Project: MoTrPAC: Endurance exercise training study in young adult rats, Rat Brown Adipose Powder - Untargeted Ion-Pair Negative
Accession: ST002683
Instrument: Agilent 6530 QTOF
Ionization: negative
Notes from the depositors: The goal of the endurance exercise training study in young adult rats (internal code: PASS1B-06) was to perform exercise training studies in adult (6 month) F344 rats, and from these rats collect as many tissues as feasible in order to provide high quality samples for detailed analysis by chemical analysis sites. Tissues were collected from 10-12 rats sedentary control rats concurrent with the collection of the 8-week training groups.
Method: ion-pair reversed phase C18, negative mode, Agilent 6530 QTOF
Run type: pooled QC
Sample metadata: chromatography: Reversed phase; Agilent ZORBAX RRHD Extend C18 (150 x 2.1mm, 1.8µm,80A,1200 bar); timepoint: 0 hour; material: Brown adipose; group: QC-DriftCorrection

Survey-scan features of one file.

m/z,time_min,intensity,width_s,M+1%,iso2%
942.247,10.20,1.4e4,6,36,16
303.083,10.43,3.8e4,6,17,-
285.073,10.43,2.0e4,5,13,-
325.066,10.43,1.5e4,6,17,-
146.966,10.51,2.3e4,34,-,-
408.130,10.56,2.7e5,6,22,4
345.134,10.56,1.2e5,6,23,-
691.276,10.56,1.1e5,5,43,13
445.059,10.56,4.7e4,6,34,8
61.989,10.56,4.5e4,6,-,-
430.112,10.56,2.8e4,6,22,-
427.137,10.56,1.6e4,6,28,-
713.258,10.56,1.3e4,5,39,10
612.947,10.58,1.5e4,10,14,4
443.124,10.61,1.5e4,6,17,-
707.968,10.63,1.7e4,5,20,-
601.009,10.64,7.3e4,5,21,6
622.991,10.64,2.2e4,7,20,7
1181.042,10.64,2.1e4,5,35,14
685.987,10.64,1.4e4,5,26,7
1159.061,10.64,1.3e4,5,37,14
1108.004,10.64,1.3e4,5,37,15
1086.021,10.64,1.2e4,5,34,-
579.028,10.66,4.8e5,6,18,5
771.119,10.66,1.3e4,5,30,13
686.142,10.68,1.7e5,6,27,11
708.124,10.68,1.7e4,5,27,15
784.151,10.73,6.2e5,6,34,8
991.210,10.73,1.0e5,6,41,20
806.132,10.73,6.5e4,7,36,8
1013.192,10.73,2.3e4,7,44,22
869.128,10.74,2.1e4,8,41,13
891.109,10.74,1.7e4,8,37,10
482.961,10.79,1.4e4,34,12,-
744.083,10.89,6.7e4,6,26,8
728.151,10.89,1.6e4,5,27,-
766.065,10.89,1.2e4,5,33,-
982.992,10.91,7.1e5,4,21,4
980.016,10.91,3.3e5,4,23,4
606.931,10.94,1.2e4,10,18,6
505.990,10.96,9.9e5,8,14,4
1012.985,10.96,2.7e5,7,25,8
1034.966,10.96,7.8e4,11,29,9
1050.932,10.96,3.4e4,7,30,11
603.956,10.96,2.4e4,7,17,-
527.971,10.99,6.8e4,16,16,5
1065.896,11.01,3.8e4,9,34,11
1056.947,11.03,2.2e4,14,30,11
558.900,11.03,1.6e4,9,21,6
612.948,11.09,1.7e4,12,15,-
146.966,11.16,1.4e4,11,-,-
130.944,11.23,3.9e4,13,14,-
132.924,11.23,1.5e4,10,13,-
61.989,11.24,8.6e5,10,-,-
326.194,11.26,3.9e5,10,14,3
124.984,11.26,2.7e5,10,-,-
1124.087,11.28,2.3e4,11,48,24
1071.176,11.31,5.5e5,8,42,19
535.085,11.31,9.7e4,8,41,-
1082.166,11.31,2.3e4,7,84,-
1137.120,11.31,1.4e4,9,44,23
1093.157,11.33,1.3e5,8,41,20
1115.138,11.33,3.7e4,8,44,25
766.106,11.39,1.3e6,7,27,10
788.086,11.41,2.0e5,8,28,11
873.063,11.41,3.0e4,8,28,11
810.068,11.41,2.7e4,7,32,10
895.045,11.43,2.0e4,8,27,12
808.117,11.49,1.5e5,6,29,12
830.098,11.49,3.7e4,6,31,13
372.214,11.54,1.5e4,6,20,5
201.023,11.78,1.2e4,5,10,-
402.298,11.84,2.4e4,8,25,7
399.323,11.84,2.3e4,7,26,6
339.302,11.84,1.2e4,7,19,-
836.150,12.16,2.4e4,6,31,12
217.003,12.16,1.4e4,9,9,4
225.927,12.17,2.3e4,16,-,-
850.165,12.46,1.3e4,7,29,16
982.991,12.64,6.3e5,4,20,4
980.016,12.64,2.8e5,4,22,4
512.269,12.64,1.7e4,7,30,-
514.283,12.64,1.5e4,6,35,13
356.171,13.17,3.2e4,5,20,-
293.176,13.17,2.3e4,5,16,-
514.285,13.46,9.6e4,5,29,9
599.262,13.46,2.1e4,5,35,-
473.219,13.47,4.4e4,5,26,6
558.329,13.47,1.9e4,5,30,8
241.145,13.56,9.5e4,6,15,-
197.155,13.56,1.7e4,6,11,-
448.174,13.64,1.5e4,5,-,-
542.334,13.66,5.1e4,5,30,-
539.359,13.66,3.2e4,5,32,-
277.181,13.69,5.8e4,4,17,-
741.808,13.70,1.2e4,81,-,-
542.334,13.77,8.0e5,5,33,7
539.359,13.77,4.6e5,5,34,7
486.876,13.77,1.4e4,82,-,-
571.853,13.80,1.6e4,72,-,-
287.121,13.89,1.3e4,4,-,-
59.014,13.92,2.1e4,13,-,-
367.212,13.92,1.8e4,5,26,-
498.289,13.97,1.2e4,5,-,-
470.261,14.02,1.7e4,19,-,-
741.778,14.09,1.3e4,5,-,-
470.239,14.12,1.8e4,20,34,20
826.747,14.15,1.3e4,16,-,-
656.800,14.17,1.5e4,24,-,-
501.276,14.22,3.5e4,5,37,9
401.880,14.22,1.3e4,22,-,-
571.827,14.24,1.6e4,25,-,-
741.773,14.24,1.4e4,16,-,-
486.854,14.24,1.4e4,34,-,-
996.695,14.24,1.3e4,21,13,-
911.720,14.25,1.2e4,15,-,-
146.960,14.29,2.8e4,42,-,-
265.137,14.39,1.1e5,5,12,4
529.331,14.39,1.8e4,6,28,-
982.957,14.44,4.3e5,5,21,4
979.982,14.44,1.7e5,5,24,6
297.142,14.45,3.6e5,9,18,-
561.336,14.45,4.7e4,9,33,11
382.116,14.45,3.7e4,9,20,9
467.090,14.45,2.3e4,8,20,8
637.039,14.45,2.2e4,9,18,9
552.064,14.45,2.2e4,9,20,9
722.013,14.45,1.5e4,10,26,13
205.152,14.54,2.0e4,5,13,-
661.255,14.59,4.0e4,5,28,7
309.164,14.59,1.9e4,5,21,-
736.034,14.62,1.4e4,9,25,-
481.108,14.64,3.3e4,5,20,8
279.155,14.64,2.7e4,6,-,-
312.164,14.65,1.7e5,9,-,-
301.157,14.65,5.3e4,5,23,10
362.180,14.65,1.3e4,5,37,-
595.275,14.69,2.4e4,5,-,-
353.192,14.69,1.6e4,5,-,-
311.162,14.70,8.2e5,4,-,-
396.137,14.70,8.3e4,4,20,-
313.162,14.70,5.0e4,4,-,-
576.364,14.70,3.6e4,4,29,-
481.113,14.70,3.2e4,4,-,-
645.310,14.70,2.3e4,8,44,-
199.166,14.70,1.9e4,5,-,-
730.285,14.70,1.5e4,8,35,-
595.289,14.79,6.8e4,6,28,7
568.271,14.79,1.8e4,6,34,-
680.267,14.79,1.5e4,6,-,-
325.185,14.85,5.8e5,12,-,-
500.279,14.85,9.4e4,4,31,-
327.190,14.85,4.2e4,10,17,-
386.238,14.85,3.6e4,3,22,-
450.263,14.85,2.1e4,5,26,-
585.256,14.85,2.0e4,4,28,-
555.305,14.85,1.7e4,5,32,-
520.268,14.85,1.6e4,7,-,-
326.193,14.87,2.1e5,33,-,-
605.321,14.87,7.0e4,4,33,-
589.390,14.87,6.1e4,12,36,-
293.179,14.87,4.7e4,4,19,5
410.162,14.87,4.5e4,12,-,-
507.273,14.87,4.0e4,5,28,-
653.302,14.87,1.6e4,9,42,11
581.321,14.89,1.4e5,5,31,7
578.347,14.89,6.6e4,5,33,9
476.279,14.89,5.0e4,5,27,-
666.299,14.90,1.9e4,5,34,-
844.517,14.90,1.7e4,5,58,18
751.277,14.90,1.2e4,5,34,-
665.095,14.92,1.3e4,12,-,-
524.278,14.94,5.1e4,5,31,-
629.321,14.94,3.6e4,5,37,-
495.140,14.94,2.3e4,12,-,-
580.117,14.94,1.5e4,12,27,-
548.319,14.95,3.4e4,6,27,7
621.304,14.95,1.9e4,5,31,-
626.347,14.95,1.8e4,5,38,-
570.300,14.95,1.4e4,6,-,-
597.305,14.97,2.3e4,5,-,-
585.256,14.97,2.2e4,5,29,7
868.517,14.97,1.5e4,4,43,20
279.233,14.97,1.3e4,6,21,-
605.322,14.99,2.2e5,5,32,6
500.278,14.99,1.3e5,5,31,5
602.347,14.99,1.2e5,5,32,8
690.299,14.99,2.3e4,6,29,9
775.276,14.99,1.2e4,6,30,8
571.290,15.00,2.0e5,5,29,6
656.267,15.00,2.5e4,5,25,6
718.418,15.02,3.0e4,5,42,14
948.371,15.02,1.4e4,6,50,23
581.322,15.04,3.8e5,5,30,6
578.347,15.04,2.2e5,5,32,6
476.279,15.04,8.4e4,5,27,4
1100.654,15.04,3.0e4,4,55,20
751.277,15.04,1.9e4,6,35,-
561.257,15.04,1.4e4,5,24,-
1185.632,15.04,1.2e4,5,64,22
